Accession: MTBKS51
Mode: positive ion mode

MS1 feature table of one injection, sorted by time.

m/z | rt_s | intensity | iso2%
251.185 | 297 | 4.4e1 | -
351.021 | 297 | 2.9e1 | -
1075.160 | 298 | 9.0e1 | -
394.000 | 298 | 7.5e1 | -
738.086 | 298 | 4.4e1 | -
733.086 | 298 | 4.1e1 | -
339.072 | 299 | 1.0e2 | -
372.129 | 299 | 9.4e1 | -
719.100 | 299 | 8.2e1 | -
706.131 | 299 | 8.1e1 | -
699.190 | 299 | 5.3e1 | -
327.069 | 299 | 4.6e1 | -
154.993 | 299 | 4.1e1 | -
373.128 | 299 | 3.5e1 | -
111.983 | 303 | 3.6e1 | -
186.958 | 305 | 7.6e1 | -
143.039 | 306 | 2.8e1 | -
335.059 | 306 | 4.5e1 | -
559.198 | 307 | 4.2e1 | -
191.143 | 307 | 5.0e1 | -
612.123 | 307 | 4.3e1 | -
237.115 | 311 | 3.0e1 | -
518.031 | 312 | 1.1e2 | -
238.097 | 312 | 6.8e1 | -
520.031 | 312 | 4.7e1 | -
204.090 | 312 | 4.2e1 | -
124.113 | 313 | 6.8e1 | -
188.111 | 313 | 7.6e1 | -
400.150 | 313 | 6.1e1 | -
154.990 | 316 | 4.3e1 | -
747.321 | 319 | 2.8e1 | -
237.110 | 320 | 3.4e1 | -
839.337 | 321 | 4.4e1 | -
112.017 | 324 | 4.3e1 | -
440.079 | 324 | 3.2e1 | -
465.095 | 325 | 8.2e1 | -
624.229 | 325 | 7.8e1 | -
502.168 | 325 | 5.5e1 | -
615.172 | 325 | 3.8e1 | -
693.125 | 325 | 3.5e1 | -
1202.410 | 325 | 1.2e2 | -
207.066 | 325 | 9.2e1 | -
502.177 | 325 | 5.4e1 | -
559.164 | 326 | 5.5e1 | -
647.133 | 326 | 3.3e1 | -
631.144 | 326 | 3.1e1 | -
595.192 | 326 | 5.6e1 | -
186.958 | 331 | 8.0e1 | -
610.216 | 332 | 7.4e1 | -
158.005 | 333 | 1.0e2 | -
159.969 | 333 | 2.9e1 | -
171.995 | 336 | 2.9e1 | -
154.991 | 338 | 4.8e1 | -
102.016 | 338 | 4.3e1 | -
143.041 | 341 | 3.1e1 | -
207.156 | 343 | 3.5e1 | -
207.066 | 344 | 8.9e1 | -
617.153 | 344 | 4.1e1 | -
592.186 | 344 | 8.6e1 | -
351.108 | 344 | 5.2e1 | -
809.334 | 345 | 4.6e1 | -
646.107 | 346 | 4.9e1 | -
370.123 | 346 | 7.6e1 | -
309.231 | 346 | 5.0e1 | -
615.166 | 347 | 3.0e1 | -
111.983 | 349 | 4.4e1 | -
159.966 | 351 | 3.0e1 | -
434.077 | 354 | 9.9e1 | -
955.243 | 354 | 7.6e1 | -
533.044 | 354 | 7.4e1 | -
766.152 | 354 | 6.0e1 | -
423.125 | 354 | 3.5e1 | -
1009.165 | 354 | 3.4e1 | -
972.283 | 354 | 3.1e1 | -
891.286 | 354 | 5.7e1 | -
524.133 | 354 | 5.4e1 | -
892.305 | 354 | 4.7e1 | -
531.043 | 354 | 4.6e1 | -
453.083 | 355 | 7.6e1 | -
502.085 | 355 | 6.3e1 | -
516.070 | 355 | 5.9e1 | -
436.106 | 355 | 5.3e1 | -
380.157 | 355 | 4.3e1 | -
170.101 | 355 | 3.7e1 | -
154.995 | 355 | 2.9e1 | -
979.209 | 355 | 4.8e1 | -
186.135 | 355 | 3.2e1 | -
536.040 | 356 | 6.6e1 | -
420.146 | 356 | 6.0e1 | -
899.260 | 356 | 4.1e1 | -
449.081 | 356 | 3.6e1 | -
478.121 | 357 | 6.4e1 | -
454.088 | 357 | 5.1e1 | -
423.132 | 357 | 3.2e1 | -
381.140 | 357 | 3.0e1 | -
154.991 | 358 | 3.8e1 | -
219.107 | 358 | 3.2e1 | -
516.074 | 358 | 4.9e1 | -
467.077 | 359 | 3.6e1 | -
159.969 | 361 | 3.0e1 | -
369.120 | 363 | 8.2e1 | -
207.066 | 363 | 3.0e1 | -
102.015 | 364 | 5.1e1 | -
154.987 | 365 | 4.4e1 | -
111.984 | 365 | 4.2e1 | -
154.992 | 367 | 4.0e1 | -
543.211 | 367 | 3.3e1 | -
115.966 | 368 | 3.0e1 | -
154.989 | 370 | 4.7e1 | -
575.176 | 370 | 1.0e2 | -
186.957 | 373 | 7.4e1 | -
575.183 | 375 | 1.1e2 | -
575.174 | 376 | 1.1e2 | -
128.953 | 376 | 1.0e2 | -
112.017 | 376 | 4.1e1 | -
543.213 | 377 | 8.8e1 | -
102.015 | 377 | 4.9e1 | -
677.277 | 378 | 4.6e1 | -
143.039 | 379 | 2.9e1 | -
159.968 | 379 | 2.9e1 | -
576.178 | 380 | 3.1e1 | -
544.218 | 380 | 2.9e1 | -
156.969 | 381 | 3.1e1 | -
543.207 | 382 | 8.7e1 | -
525.201 | 384 | 4.4e1 | -
102.017 | 385 | 4.4e1 | -
169.981 | 385 | 3.8e1 | -
143.042 | 390 | 3.3e1 | -
143.039 | 392 | 3.2e1 | -
111.983 | 396 | 4.0e1 | -
156.973 | 396 | 3.0e1 | -
154.990 | 398 | 5.2e1 | -
130.968 | 403 | 1.1e2 | -
169.979 | 404 | 3.3e1 | -
111.985 | 406 | 4.3e1 | -
102.014 | 408 | 4.6e1 | -
154.987 | 409 | 4.7e1 | -
182.978 | 412 | 3.6e1 | -
154.990 | 414 | 4.9e1 | -
169.982 | 417 | 4.5e1 | -
143.042 | 418 | 3.4e1 | -
159.966 | 422 | 3.4e1 | -
154.991 | 426 | 5.8e1 | -
111.983 | 426 | 4.7e1 | -
141.961 | 427 | 8.0e1 | -
156.972 | 427 | 3.1e1 | -
169.978 | 428 | 3.4e1 | -
143.039 | 428 | 2.8e1 | -
169.982 | 429 | 3.3e1 | -
171.994 | 432 | 3.0e1 | -
169.979 | 437 | 3.0e1 | -
111.985 | 438 | 4.8e1 | -
186.959 | 438 | 1.1e2 | -
102.018 | 440 | 5.8e1 | -
159.969 | 445 | 3.2e1 | -
102.015 | 447 | 5.2e1 | -
169.978 | 448 | 3.0e1 | -
154.990 | 451 | 5.6e1 | -
169.981 | 455 | 3.3e1 | -
128.953 | 456 | 9.6e1 | -
154.991 | 458 | 5.6e1 | -
156.972 | 460 | 3.0e1 | -
159.966 | 462 | 2.9e1 | -
102.013 | 464 | 3.7e1 | -
182.976 | 465 | 4.6e1 | -
186.959 | 468 | 1.1e2 | -
154.986 | 468 | 5.7e1 | -
111.984 | 468 | 4.4e1 | -
143.040 | 468 | 3.2e1 | -
182.984 | 473 | 3.8e1 | -
171.996 | 474 | 3.1e1 | -
182.980 | 476 | 3.4e1 | -
482.227 | 477 | 2.9e1 | -
171.995 | 478 | 3.3e1 | -
482.220 | 481 | 3.2e1 | -
169.978 | 481 | 3.0e1 | -
149.954 | 485 | 3.7e1 | -
182.975 | 487 | 4.3e1 | -
186.959 | 488 | 1.1e2 | -
228.200 | 492 | 5.9e1 | -
169.979 | 494 | 3.9e1 | -
115.968 | 494 | 3.3e1 | -
228.198 | 495 | 5.5e1 | -
154.991 | 498 | 5.3e1 | -
102.013 | 498 | 4.3e1 | -
139.988 | 499 | 3.4e1 | -
112.017 | 502 | 6.7e1 | -
128.953 | 502 | 9.5e1 | -
159.965 | 505 | 3.3e1 | -
171.996 | 506 | 3.0e1 | -
158.003 | 507 | 9.0e1 | -
228.195 | 508 | 4.3e1 | -
115.966 | 509 | 3.2e1 | -
141.961 | 510 | 7.2e1 | -
130.009 | 511 | 7.9e1 | -
111.985 | 513 | 4.6e1 | -
156.971 | 515 | 3.1e1 | -
139.990 | 517 | 3.1e1 | -
102.014 | 518 | 4.2e1 | -
184.980 | 520 | 3.6e1 | -
